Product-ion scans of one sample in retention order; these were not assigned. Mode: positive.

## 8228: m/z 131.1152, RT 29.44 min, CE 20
(73.0639,100.00)

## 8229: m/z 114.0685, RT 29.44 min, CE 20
(114.0660,100.00)

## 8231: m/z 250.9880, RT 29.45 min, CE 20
(196.9639,68.12)  (223.9748,100.00)  (241.9864,73.00)  (250.9859,45.39)

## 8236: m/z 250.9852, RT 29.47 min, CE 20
(196.9649,63.38)  (223.9738,95.07)  (241.9859,100.00)  (250.9869,63.92)

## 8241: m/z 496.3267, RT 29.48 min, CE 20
(104.1067,62.75)  (184.0708,100.00)

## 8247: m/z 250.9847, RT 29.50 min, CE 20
(196.9629,52.10)  (223.9748,73.58)  (241.9876,100.00)

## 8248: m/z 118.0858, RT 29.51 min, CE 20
(72.0803,100.00)

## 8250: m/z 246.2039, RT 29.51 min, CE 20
(246.2030,100.00)

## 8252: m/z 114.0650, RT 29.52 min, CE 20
(114.0651,100.00)

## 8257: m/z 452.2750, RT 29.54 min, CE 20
(155.0079,100.00)  (337.2747,95.80)  (339.2856,47.83)  (417.2437,63.96)  (419.2568,44.46)

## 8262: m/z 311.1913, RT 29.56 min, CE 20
(91.0538,100.00)

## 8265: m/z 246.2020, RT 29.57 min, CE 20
(246.2054,100.00)

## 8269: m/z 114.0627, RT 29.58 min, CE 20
(114.0656,100.00)

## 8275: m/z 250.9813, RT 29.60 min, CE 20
(196.9650,46.17)  (223.9751,81.20)  (241.9871,100.00)

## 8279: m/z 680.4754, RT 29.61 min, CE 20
(607.3877,16.65)  (663.4514,100.00)  (664.4568,59.13)

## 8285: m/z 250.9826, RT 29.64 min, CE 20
(196.9633,51.56)  (223.9748,100.00)  (241.9851,82.91)

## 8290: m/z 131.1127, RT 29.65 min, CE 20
(73.0646,100.00)

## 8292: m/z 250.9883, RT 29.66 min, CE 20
(196.9639,54.69)  (223.9742,100.00)  (241.9854,79.64)

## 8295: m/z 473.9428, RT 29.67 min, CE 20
(287.2364,100.00)

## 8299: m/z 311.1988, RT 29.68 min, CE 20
(91.0534,100.00)  (311.1994,64.99)

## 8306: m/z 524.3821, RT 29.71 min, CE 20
(524.3702,100.00)

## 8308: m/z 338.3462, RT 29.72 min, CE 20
(90.0548,100.00)

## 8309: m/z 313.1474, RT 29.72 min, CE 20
(91.0537,100.00)

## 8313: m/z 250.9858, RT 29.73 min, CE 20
(196.9642,52.69)  (223.9745,100.00)  (241.9860,86.72)

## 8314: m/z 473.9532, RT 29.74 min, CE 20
(473.9589,100.00)

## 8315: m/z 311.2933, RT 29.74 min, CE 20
(91.0542,100.00)

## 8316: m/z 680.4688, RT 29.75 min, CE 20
(607.3902,16.36)  (663.4522,100.00)  (664.4539,44.12)  (665.4630,16.66)

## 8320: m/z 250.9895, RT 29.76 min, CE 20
(196.9643,61.82)  (223.9749,100.00)  (241.9851,92.43)  (250.9858,45.58)

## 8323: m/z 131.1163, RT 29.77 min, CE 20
(73.0650,100.00)  (86.0952,53.76)

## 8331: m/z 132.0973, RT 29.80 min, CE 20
(73.0644,100.00)  (86.0961,47.07)

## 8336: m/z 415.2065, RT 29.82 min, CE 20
(119.0856,100.00)

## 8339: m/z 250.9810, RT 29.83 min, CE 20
(196.9635,57.67)  (223.9750,88.23)  (241.9865,100.00)

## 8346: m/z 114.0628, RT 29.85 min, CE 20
(114.0667,100.00)

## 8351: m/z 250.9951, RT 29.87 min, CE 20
(196.9639,66.26)  (223.9747,100.00)  (241.9863,76.37)

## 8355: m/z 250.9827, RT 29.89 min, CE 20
(196.9635,58.30)  (223.9738,100.00)  (241.9851,67.48)

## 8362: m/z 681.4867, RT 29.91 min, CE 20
(607.3940,27.49)  (663.4502,100.00)  (664.4583,58.30)  (665.4643,24.65)

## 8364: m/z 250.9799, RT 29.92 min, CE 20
(196.9651,50.34)  (223.9746,100.00)  (241.9843,68.60)

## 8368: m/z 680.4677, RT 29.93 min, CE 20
(607.3952,27.76)  (663.4537,100.00)  (664.4578,48.83)

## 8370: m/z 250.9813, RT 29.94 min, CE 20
(196.9634,45.87)  (223.9751,100.00)  (241.9846,69.97)  (250.9835,48.63)

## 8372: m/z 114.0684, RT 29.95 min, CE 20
(114.0657,100.00)

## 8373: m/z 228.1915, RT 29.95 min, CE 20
(67.0544,45.90)  (81.0698,46.58)  (95.0852,100.00)  (109.1001,62.94)

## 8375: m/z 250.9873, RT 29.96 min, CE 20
(196.9632,63.33)  (223.9751,78.91)  (241.9849,100.00)  (250.9861,49.17)

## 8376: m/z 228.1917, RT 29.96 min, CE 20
(67.0533,49.22)  (81.0686,77.29)  (95.0851,100.00)  (109.1013,45.63)

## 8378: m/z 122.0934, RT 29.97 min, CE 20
(122.0961,100.00)

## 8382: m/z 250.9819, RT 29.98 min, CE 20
(196.9643,66.02)  (223.9748,81.20)  (241.9866,100.00)  (250.9858,51.27)

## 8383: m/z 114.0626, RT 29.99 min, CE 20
(114.0666,100.00)

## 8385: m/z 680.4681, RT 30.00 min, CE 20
(607.3878,23.00)  (663.4521,100.00)  (664.4553,50.34)  (665.4618,14.09)

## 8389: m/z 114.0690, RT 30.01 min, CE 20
(114.0664,100.00)

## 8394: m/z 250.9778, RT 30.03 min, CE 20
(196.9633,49.02)  (223.9740,89.65)  (241.9846,100.00)

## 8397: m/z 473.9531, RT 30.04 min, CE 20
(473.9585,100.00)

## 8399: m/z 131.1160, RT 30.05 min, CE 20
(73.0646,100.00)  (86.0956,51.95)

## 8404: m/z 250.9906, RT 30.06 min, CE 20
(196.9635,65.58)  (223.9757,100.00)  (241.9859,88.33)

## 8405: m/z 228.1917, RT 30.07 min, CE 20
(95.0856,100.00)  (109.1006,69.63)

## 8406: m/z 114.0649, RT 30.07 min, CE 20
(70.0648,100.00)

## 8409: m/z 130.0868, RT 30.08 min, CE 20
(73.0645,100.00)  (86.0963,77.78)

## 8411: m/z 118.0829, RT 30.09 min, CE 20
(72.0801,100.00)

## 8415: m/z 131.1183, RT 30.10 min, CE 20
(73.0652,100.00)  (86.0970,81.40)

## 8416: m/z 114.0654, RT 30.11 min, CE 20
(114.0657,100.00)

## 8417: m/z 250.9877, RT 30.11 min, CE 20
(196.9634,36.16)  (223.9755,100.00)  (241.9860,72.07)  (250.9862,29.98)

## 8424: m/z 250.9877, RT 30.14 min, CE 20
(196.9633,75.54)  (223.9756,100.00)  (241.9860,81.98)  (250.9846,40.80)

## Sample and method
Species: Homo sapiens
Acquired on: Bruker Impact II QqTOF
Study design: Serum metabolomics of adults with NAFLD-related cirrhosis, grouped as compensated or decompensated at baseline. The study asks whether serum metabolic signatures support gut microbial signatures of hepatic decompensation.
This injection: material: serum; method: HILIC; SeQuant ZIC-pHILIC Column; Bruker Impact II QqTOF; clinical group: compensated NAFLD-related cirrhosis; chromatography: HILIC; SeQuant ZIC-pHILIC Column
Title: Cirrhosis-related metabolomics study
